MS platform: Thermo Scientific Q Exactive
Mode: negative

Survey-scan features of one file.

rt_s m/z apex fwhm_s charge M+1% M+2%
260 531.123 3.1e5 5 1 29 94
260 586.124 1.5e5 5 1 51 48
261 171.102 1.2e5 10 - - -
261 71.013 5.9e5 4 - - -
261 261.033 1.6e5 3 - - -
262 406.438 6.1e5 3 1 28 -
262 816.531 3.9e5 6 1 53 43
262 147.066 3.2e5 21 - - -
262 192.066 3.0e5 14 1 16 -
262 974.273 2.6e5 6 1 64 -
262 840.530 2.3e5 6 1 59 50
262 978.268 2.0e5 4 1 38 21
262 345.087 1.4e5 19 - - -
262 886.794 1.2e5 4 - - -
262 479.124 1.1e5 9 - - -
262 78.918 4.6e5 2 - - -
262 515.286 4.3e5 16 1 14 -
262 426.184 1.3e5 5 - - -
262 183.066 2.7e5 17 - - -
263 94.925 5.6e5 2 - - -
263 885.293 5.4e5 21 1 68 79
263 85.999 5.7e5 4 - - -
263 405.915 5.7e5 2 1 28 -
263 313.099 4.3e5 7 - - -
263 333.110 2.0e5 7 - - -
263 216.981 1.3e5 20 - - -
263 171.056 1.2e5 4 - - -
263 197.031 1.1e5 7 - - -
264 144.045 6.5e5 2 - - -
264 365.246 4.8e5 7 - - -
264 251.037 2.0e5 5 - - -
264 94.980 4.1e5 6 - - -
264 904.279 1.2e5 2 - - -
264 198.954 4.2e5 11 - - -
264 78.918 4.0e5 5 - - -
264 166.017 1.5e5 7 - - -
264 94.925 5.7e5 3 - - -
264 115.076 4.2e5 3 - - -
264 241.030 2.9e5 9 - - -
264 367.243 2.0e5 7 - - -
264 254.938 1.2e5 8 - - -
265 72.943 7.1e5 6 - - -
265 406.905 5.8e5 2 1 13 -
265 101.060 4.3e5 4 - - -
265 407.440 3.8e5 2 - - -
265 138.019 3.4e5 12 - - -
265 243.046 2.4e5 10 - - -
265 175.001 2.3e5 11 - - -
265 403.140 1.9e5 13 - - -
265 86.024 1.5e5 97 - - -
265 464.126 1.3e5 13 - - -
265 119.017 6.7e5 2 - - -
265 89.024 5.8e5 1 - - -
265 312.908 4.3e5 11 - - -
265 143.107 3.4e5 66 1 7 -
265 121.040 2.8e5 5 - - -
265 204.043 2.6e5 9 - - -
265 229.057 1.5e5 13 - - -
265 404.149 1.5e5 9 - - -
265 277.122 1.4e5 7 - - -
265 851.316 7.3e5 19 - - -
265 144.045 6.9e5 6 - - -
265 393.277 2.3e5 5 - - -
265 314.905 1.9e5 10 - - -
265 243.027 1.5e5 6 - - -
265 190.970 1.4e5 9 - - -
265 258.921 1.3e5 11 - - -
265 311.912 1.2e5 11 - - -
266 92.928 8.8e5 3 - - -
266 96.969 3.6e5 19 - - -
266 147.032 1.8e5 9 - - -
266 315.096 1.4e5 7 - - -
266 277.978 1.4e5 7 - - -
266 168.066 7.9e5 12 - - -
266 330.918 3.6e5 11 1 25 -
266 313.908 1.4e5 6 - - -
266 402.137 7.5e5 16 - - -
266 73.029 5.6e5 6 - - -
266 94.980 4.7e5 10 - - -
266 379.135 4.5e5 8 - - -
266 275.981 1.5e5 10 - - -
266 101.669 1.4e5 12 - - -
267 173.004 6.4e5 12 - - -
267 94.925 6.0e5 2 - - -
267 276.977 5.6e5 11 - - -
267 502.156 2.0e5 12 - - -
267 135.971 1.7e5 62 - - -
267 98.967 1.7e5 9 - - -
267 99.008 1.5e5 10 - - -
267 178.051 1.4e5 11 - - -
267 222.990 1.2e5 10 - - -
267 389.140 1.1e5 7 - - -
267 89.024 5.7e5 3 - - -
267 329.152 3.7e5 11 1 20 -
267 252.941 2.2e5 11 - - -
267 332.914 1.4e5 9 - - -
267 208.934 2.1e5 11 - - -
267 853.320 1.1e5 17 - - -
268 278.974 2.3e5 9 - - -
268 119.017 6.8e5 37 1 5 4
268 406.439 5.8e5 3 1 30 -
268 150.056 2.8e5 11 - - -
268 218.103 1.5e5 19 - - -
268 146.024 7.9e5 23 1 11 -
268 157.123 5.2e5 8 - - -
268 852.318 3.7e5 18 - - -
268 87.045 3.1e5 8 - - -
268 119.976 1.5e5 138 - - -
268 331.150 1.1e5 9 - - -
269 73.029 6.1e5 3 - - -
269 367.165 4.8e5 17 1 25 -
269 488.168 1.2e5 9 - - -
269 70.946 7.7e5 2 - - -
269 118.030 2.3e5 14 - - -
269 98.967 1.5e5 22 - - -
269 197.957 1.1e5 11 - - -
269 72.943 5.3e5 2 - - -
269 98.025 2.1e5 65 - - -
270 404.134 2.6e5 16 1 26 -
270 153.981 1.3e5 9 - - -
270 236.033 1.2e5 13 - - -
270 115.076 4.3e5 84 - - -
270 87.045 3.2e5 5 - - -
270 398.104 1.2e5 14 - - -
270 264.008 1.2e5 15 - - -
270 99.008 1.1e5 2 - - -
271 70.946 9.0e5 2 - - -
271 144.045 4.7e5 7 - - -
271 117.019 3.9e5 4 - - -
271 101.024 3.8e5 5 - - -
271 86.024 1.5e5 59 - - -
272 126.905 4.4e5 3 - - -
273 99.009 1.2e5 42 - - -
273 977.274 1.8e5 18 - - -
273 975.276 1.3e5 15 - - -
274 73.029 5.8e5 81 - - -
274 406.419 5.0e5 3 1 28 -
274 74.940 1.6e5 8 - - -
274 157.123 4.4e5 93 - - -
274 976.270 3.3e5 18 - - -
274 219.175 1.6e5 85 - - -
274 117.019 3.5e5 7 - - -
274 75.008 2.1e5 11 - - -
275 401.153 4.6e5 19 - - -
275 101.024 3.4e5 2 - - -
275 89.024 5.5e5 51 - - -
275 87.045 2.7e5 5 - - -
275 126.905 4.0e5 159 - - -
276 406.900 2.4e5 7 - - -
277 101.024 3.2e5 2 - - -
277 402.158 1.3e5 15 - - -
277 479.124 1.2e5 20 - - -
277 140.975 3.1e5 5 - - -
277 83.025 2.0e5 6 - - -
277 425.198 1.1e5 17 - - -
278 94.980 3.0e5 16 - - -
278 403.152 1.4e5 16 - - -
278 405.907 8.2e5 7 1 29 -
278 87.972 1.8e5 6 - - -
279 478.120 4.4e5 21 - - -
279 141.017 4.3e5 55 - - -
279 138.019 3.2e5 86 1 10 -
279 480.117 2.6e5 22 - - -
279 407.424 1.2e5 4 - - -
279 365.178 1.1e5 14 1 40 -
279 71.013 3.9e5 6 - - -
279 101.024 3.0e5 3 - - -
280 85.999 6.5e5 47 - - -
280 406.908 2.1e5 6 - - -
280 83.025 2.0e5 4 - - -
280 87.045 2.7e5 85 - - -
280 406.420 3.9e5 5 - - -
281 101.024 3.1e5 54 - - -
281 87.972 2.8e5 3 - - -
282 71.013 3.4e5 29 1 6 -
282 117.019 3.1e5 23 - - -
283 83.025 2.0e5 17 - - -
284 407.432 1.2e5 6 - - -
285 531.123 3.7e5 24 1 33 99
285 535.117 1.3e5 21 - - -
286 96.970 2.5e5 13 - - -
286 405.896 1.3e5 5 1 27 -
286 405.911 2.8e5 6 - - -
286 586.123 1.9e5 21 1 45 -
286 584.126 1.4e5 24 - - -
289 332.059 1.6e5 40 - - -
289 105.989 1.2e5 95 - - -
290 144.045 2.7e5 100 - - -
292 406.426 1.7e5 5 1 27 -
305 222.010 1.8e5 143 - - -
313 118.001 2.0e5 146 - - -
318 116.004 3.0e5 145 - - -
318 224.007 2.4e5 144 - - -
324 226.004 1.2e5 143 - - -
330 148.040 2.8e5 93 - - -
330 169.007 1.8e5 148 - - -
344 171.004 1.8e5 146 - - -
380 153.981 1.4e5 53 - - -
391 151.059 1.4e5 80 - - -
391 138.056 2.7e5 91 - - -
395 169.070 4.4e5 84 - - -
401 106.041 1.4e5 1 - - -
404 206.040 4.2e5 83 - - -
405 166.051 4.7e5 90 1 11 -
407 122.061 1.9e5 81 - - -
408 205.046 1.1e5 78 - - -
418 730.001 1.1e5 15 - - -
418 659.330 1.1e5 9 - - -
421 236.105 2.9e5 14 - - -
421 221.154 1.8e5 14 1 20 -
426 836.673 1.7e5 19 - - -
427 481.322 1.2e5 28 - - -
427 149.024 1.2e5 17 - - -
428 515.326 1.6e5 19 - - -
428 839.336 1.4e5 4 - - -
430 83.025 2.6e5 9 - - -
430 348.177 2.6e5 4 2 34 -
430 265.075 1.4e5 9 - - -
431 286.604 3.6e5 4 2 27 -
431 341.170 3.4e5 4 2 54 -
431 294.601 1.4e5 4 - - -
431 514.663 1.2e5 2 - - -
431 200.050 1.1e5 9 - - -
431 328.161 5.0e5 4 2 41 -
431 241.030 2.2e5 6 - - -
431 582.377 8.8e5 4 1 34 -
431 478.294 4.4e5 4 - - -
431 117.019 4.0e5 4 - - -
431 122.976 3.8e5 13 - - -
431 142.998 3.3e5 8 - - -
431 208.986 3.2e5 16 - - -
431 576.286 2.7e5 4 - - -
431 189.004 2.4e5 4 - - -
431 329.170 2.3e5 3 2 42 -
431 580.360 2.0e5 3 1 30 -
431 460.216 1.9e5 3 - - -
431 314.081 1.7e5 3 - - -
431 243.046 1.6e5 8 - - -
431 335.152 1.6e5 3 - - -
431 242.176 1.6e5 3 - - -
431 461.249 1.5e5 4 - - -
431 226.012 1.5e5 6 - - -
431 545.321 1.4e5 4 - - -
431 462.232 1.3e5 3 - - -
431 446.200 1.3e5 3 - - -
431 210.983 1.2e5 6 - - -
431 529.907 1.2e5 4 - - -
431 464.247 1.1e5 4 - - -
432 296.617 8.8e5 5 2 31 -
432 476.278 6.7e5 4 1 27 -
432 604.317 4.1e5 4 1 40 36
432 336.159 3.7e5 3 2 47 -
432 457.236 3.1e5 4 1 24 -
432 626.347 2.6e5 3 1 31 26
432 488.247 2.4e5 3 - - -
432 343.149 2.2e5 3 2 40 -
432 467.155 2.1e5 4 - - -
432 161.009 2.0e5 3 - - -
432 71.013 1.7e5 7 - - -
432 327.154 1.5e5 3 - - -
432 697.357 1.5e5 4 1 52 -
432 327.181 1.4e5 3 - - -
432 412.216 1.4e5 3 - - -
432 490.264 1.4e5 3 - - -
432 327.959 1.2e5 3 - - -
432 190.014 1.1e5 3 - - -
432 406.167 4.5e5 4 - - -
432 317.160 3.8e5 4 1 18 -
432 643.288 3.5e5 4 - - -
432 526.294 2.6e5 4 1 27 64
432 496.267 2.0e5 4 - - -
432 498.262 1.7e5 4 - - -
432 546.314 1.5e5 4 - - -
432 339.145 1.2e5 4 - - -
432 448.216 1.2e5 3 - - -
432 171.056 1.1e5 4 - - -
432 552.285 1.1e5 3 - - -
432 568.267 4.9e5 5 1 33 -
432 433.236 4.9e5 4 1 20 -
432 544.317 4.2e5 4 - - -
432 524.298 4.1e5 5 - - -
432 528.308 3.8e5 4 1 24 -
432 544.267 3.1e5 4 1 37 -
432 508.340 3.0e5 4 1 32 -
432 319.176 2.4e5 7 - - -
432 435.252 2.1e5 5 - - -
432 504.309 1.9e5 4 - - -
432 438.261 1.8e5 3 - - -
432 144.045 1.3e5 5 - - -
432 460.246 1.2e5 4 - - -
432 140.986 1.2e5 5 - - -
433 501.281 7.2e5 4 1 12 -
433 410.200 4.6e5 3 1 25 -
433 621.299 3.5e5 4 1 28 -
433 534.305 2.7e5 4 - - -
433 260.104 2.0e5 4 - - -
433 436.244 1.5e5 4 - - -
433 206.082 1.4e5 6 - - -
433 479.298 1.3e5 3 - - -
433 412.246 1.1e5 3 - - -
433 530.690 1.1e5 2 - - -
433 201.055 1.1e5 9 - - -
433 221.034 8.4e5 51 - - -
433 595.288 3.3e5 5 1 34 -
433 514.658 2.4e5 2 - - -
433 218.034 2.1e5 54 - - -
433 409.235 1.8e5 5 - - -
433 597.304 1.6e5 5 - - -
433 645.303 1.5e5 4 - - -
433 296.607 1.4e5 4 - - -
433 644.291 1.1e5 5 - - -
433 226.996 4.1e5 14 - - -
433 208.934 2.0e5 13 - - -
433 481.236 1.6e5 5 - - -
433 228.993 1.4e5 8 - - -
433 271.041 1.2e5 4 - - -
434 305.160 3.1e5 6 - - -
434 331.176 1.4e5 5 - - -
434 96.969 1.3e5 13 - - -
434 365.246 1.5e5 4 - - -
434 224.165 1.2e5 11 - - -
435 162.839 4.5e5 4 - - -
435 160.842 4.4e5 12 - - -
435 571.288 1.4e5 5 - - -
437 330.919 1.2e5 25 - - -
437 285.126 3.1e5 7 - - -
439 100.004 2.0e5 16 - - -
441 231.077 3.8e5 8 - - -
441 624.994 1.3e5 6 - - -
442 141.030 1.1e5 6 - - -
442 871.343 1.2e5 20 - - -
443 661.275 1.6e5 6 1 30 -
443 530.278 3.0e5 7 - - -
446 598.492 1.6e5 44 - - -
447 178.051 3.2e5 9 - - -
448 143.027 1.2e5 17 - - -
448 141.029 1.2e5 13 - - -
448 70.965 1.1e5 13 - - -
449 944.010 1.9e5 12 - - -
449 545.488 1.3e5 30 - - -
449 622.997 1.6e5 25 - - -
450 140.922 1.4e5 39 - - -
450 430.316 1.3e5 36 - - -
450 234.048 1.1e5 24 - - -
451 693.335 4.7e5 41 - - -
451 172.098 1.6e5 9 - - -
452 498.262 3.7e5 7 1 31 33
452 263.628 1.1e5 7 - - -
452 533.659 1.1e5 24 - - -
452 462.286 1.4e5 5 - - -
452 282.039 1.1e5 24 - - -
453 335.171 1.5e5 6 - - -
453 696.331 1.2e5 5 - - -
453 158.082 1.7e5 14 - - -
454 140.923 1.1e5 2 - - -
454 496.327 2.0e5 37 - - -
454 528.263 1.4e5 7 - - -
455 464.301 5.9e5 7 1 32 -
455 835.341 1.9e5 39 - - -
455 891.008 1.2e5 3 - - -
455 444.655 4.0e5 40 - - -
455 597.493 1.8e5 42 - - -
455 781.674 1.3e5 7 - - -
455 500.278 3.9e5 7 1 30 33
455 492.486 2.7e5 45 - - -
455 439.483 2.3e5 45 - - -
455 144.030 1.2e5 44 - - -
455 243.062 4.4e5 24 - - -
456 137.986 1.7e5 23 - - -
456 622.664 1.3e5 10 - - -
456 277.129 1.2e5 7 - - -
456 730.667 2.2e5 20 - - -
456 839.502 1.1e5 9 - - -
457 640.331 2.1e5 2 - - -
457 605.661 1.9e5 7 - - -
457 802.669 1.7e5 10 - - -
457 604.330 1.6e5 8 - - -
457 606.993 1.3e5 5 - - -
457 641.662 2.2e5 6 - - -
458 280.042 3.0e5 24 - - -
458 519.320 1.6e5 20 - - -
458 607.658 1.1e5 27 - - -
459 837.006 2.8e5 13 - - -
459 642.329 1.9e5 34 - - -
459 443.324 1.6e5 13 - - -
459 834.010 1.2e5 21 - - -
459 497.658 5.9e5 44 - - -
459 730.001 2.0e5 41 - - -
459 657.999 1.9e5 18 - - -
459 518.987 1.9e5 38 - - -
459 698.660 1.8e5 5 - - -
459 801.338 1.6e5 6 - - -
459 108.029 1.4e5 44 - - -
459 499.989 1.1e5 8 - - -
459 839.336 2.6e5 21 - - -
459 782.339 1.8e5 25 - - -
459 549.996 1.8e5 4 - - -
459 873.339 1.7e5 30 - - -
459 675.001 1.1e5 10 - - -
460 353.987 6.9e5 44 - - -
